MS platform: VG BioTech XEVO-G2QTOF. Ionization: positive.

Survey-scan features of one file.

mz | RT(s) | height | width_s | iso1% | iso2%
190.957 | 671 | 2.5e3 | 111 | - | -
101.070 | 671 | 2.0e3 | 36 | - | -
144.981 | 671 | 9.1e2 | 77 | - | -
624.291 | 671 | 6.6e2 | 9 | - | -
592.268 | 672 | 3.9e3 | 6 | - | -
226.178 | 672 | 1.1e3 | 16 | - | -
146.979 | 672 | 5.9e2 | 19 | - | -
224.164 | 673 | 8.6e3 | 37 | - | -
207.158 | 674 | 5.5e2 | 16 | - | -
147.930 | 678 | 2.3e3 | 112 | - | -
338.342 | 679 | 2.7e3 | 6 | 21 | -
240.157 | 679 | 7.7e2 | 26 | 20 | -
384.346 | 679 | 7.6e2 | 5 | - | -
422.301 | 679 | 5.8e2 | 7 | 21 | -
623.286 | 680 | 1.6e4 | 3 | 38 | -
661.248 | 680 | 1.9e3 | 4 | 39 | -
622.280 | 680 | 1.6e3 | 4 | - | -
184.133 | 680 | 5.3e2 | 19 | - | -
661.265 | 680 | 6.2e2 | 3 | - | -
225.168 | 681 | 1.3e3 | 37 | - | -
226.181 | 682 | 9.0e2 | 18 | - | -
158.117 | 683 | 8.0e2 | 9 | - | -
607.292 | 684 | 9.0e4 | 6 | 39 | -
606.284 | 684 | 2.8e3 | 6 | - | -
639.279 | 684 | 9.7e2 | 6 | - | -
656.281 | 684 | 7.2e2 | 6 | - | -
655.292 | 684 | 5.7e2 | 5 | - | -
645.249 | 686 | 5.6e3 | 6 | - | -
655.274 | 686 | 7.1e2 | 6 | - | -
310.309 | 688 | 7.5e2 | 4 | - | -
281.293 | 689 | 8.6e2 | 8 | - | -
391.283 | 690 | 3.6e3 | 7 | 28 | -
429.239 | 690 | 3.2e3 | 6 | 24 | 11
149.024 | 690 | 1.0e3 | 7 | - | -
985.648 | 690 | 6.8e2 | 8 | - | -
512.302 | 690 | 6.7e2 | 14 | - | -
279.156 | 690 | 6.4e2 | 6 | - | -
149.021 | 691 | 1.0e3 | 10 | - | -
942.603 | 691 | 5.5e2 | 8 | - | -
853.565 | 693 | 1.9e3 | 11 | 50 | -
897.592 | 693 | 1.5e3 | 12 | 29 | 18
765.514 | 694 | 2.5e3 | 8 | 33 | -
721.486 | 694 | 2.3e3 | 5 | 45 | -
809.540 | 694 | 2.2e3 | 11 | 41 | -
656.530 | 694 | 6.7e2 | 6 | - | -
744.582 | 694 | 6.6e2 | 6 | - | -
589.407 | 695 | 1.5e3 | 5 | 32 | -
678.469 | 695 | 8.4e2 | 5 | - | -
942.629 | 695 | 6.0e2 | 8 | - | -
633.433 | 696 | 1.8e3 | 9 | 35 | -
568.476 | 696 | 6.1e2 | 8 | - | -
612.504 | 696 | 5.4e2 | 4 | - | -
545.379 | 697 | 1.2e3 | 9 | 21 | -
501.355 | 697 | 1.0e3 | 8 | - | -
898.591 | 697 | 7.4e2 | 11 | 35 | -
490.290 | 697 | 7.3e2 | 13 | - | -
457.327 | 698 | 6.0e2 | 10 | - | -
413.301 | 699 | 7.4e2 | 4 | 22 | -
501.363 | 700 | 6.0e2 | 4 | - | -
457.272 | 705 | 5.8e2 | 6 | - | -
289.141 | 710 | 6.5e2 | 36 | - | -
338.341 | 714 | 1.3e4 | 5 | 25 | 2
153.138 | 715 | 6.5e2 | 14 | - | -
504.307 | 717 | 7.7e2 | 9 | - | -
881.601 | 718 | 1.2e3 | 8 | - | -
969.648 | 718 | 6.0e2 | 10 | 74 | 38
526.320 | 719 | 7.0e2 | 13 | 37 | -
837.573 | 720 | 9.6e2 | 8 | 39 | -
749.515 | 720 | 9.0e2 | 8 | 63 | 13
882.600 | 720 | 5.6e2 | 9 | - | -
793.547 | 721 | 1.1e3 | 8 | - | -
661.465 | 721 | 8.4e2 | 8 | 34 | 17
925.625 | 721 | 7.8e2 | 12 | - | -
881.588 | 722 | 7.1e2 | 7 | - | -
226.180 | 722 | 6.7e2 | 17 | - | -
705.494 | 723 | 9.2e2 | 11 | - | -
617.440 | 723 | 6.3e2 | 6 | - | -
427.376 | 727 | 7.2e2 | 5 | - | -
465.334 | 728 | 1.2e3 | 6 | 33 | 8
289.139 | 728 | 5.6e2 | 11 | - | -
236.963 | 737 | 5.2e2 | 36 | - | -
245.115 | 738 | 1.2e3 | 86 | - | -
85.076 | 741 | 1.5e3 | 112 | 9 | -
289.140 | 741 | 6.4e2 | 24 | - | -
557.096 | 748 | 1.3e3 | 7 | 44 | 46
536.166 | 748 | 5.8e2 | 9 | 37 | 27
153.137 | 754 | 8.0e2 | 7 | - | -
144.981 | 755 | 1.2e3 | 15 | - | -
130.158 | 755 | 6.0e2 | 6 | - | -
102.127 | 756 | 1.7e3 | 9 | - | -
226.179 | 756 | 7.4e2 | 11 | - | -
112.086 | 759 | 7.5e2 | 8 | - | -
182.984 | 759 | 1.9e3 | 43 | - | -
225.168 | 759 | 8.3e2 | 35 | - | -
104.106 | 759 | 7.1e2 | 10 | - | -
128.106 | 763 | 1.6e3 | 9 | 10 | -
158.115 | 763 | 5.6e2 | 12 | - | -
142.122 | 766 | 5.0e3 | 20 | - | -
121.065 | 766 | 9.1e2 | 6 | - | -
111.020 | 768 | 2.9e4 | 5 | - | -
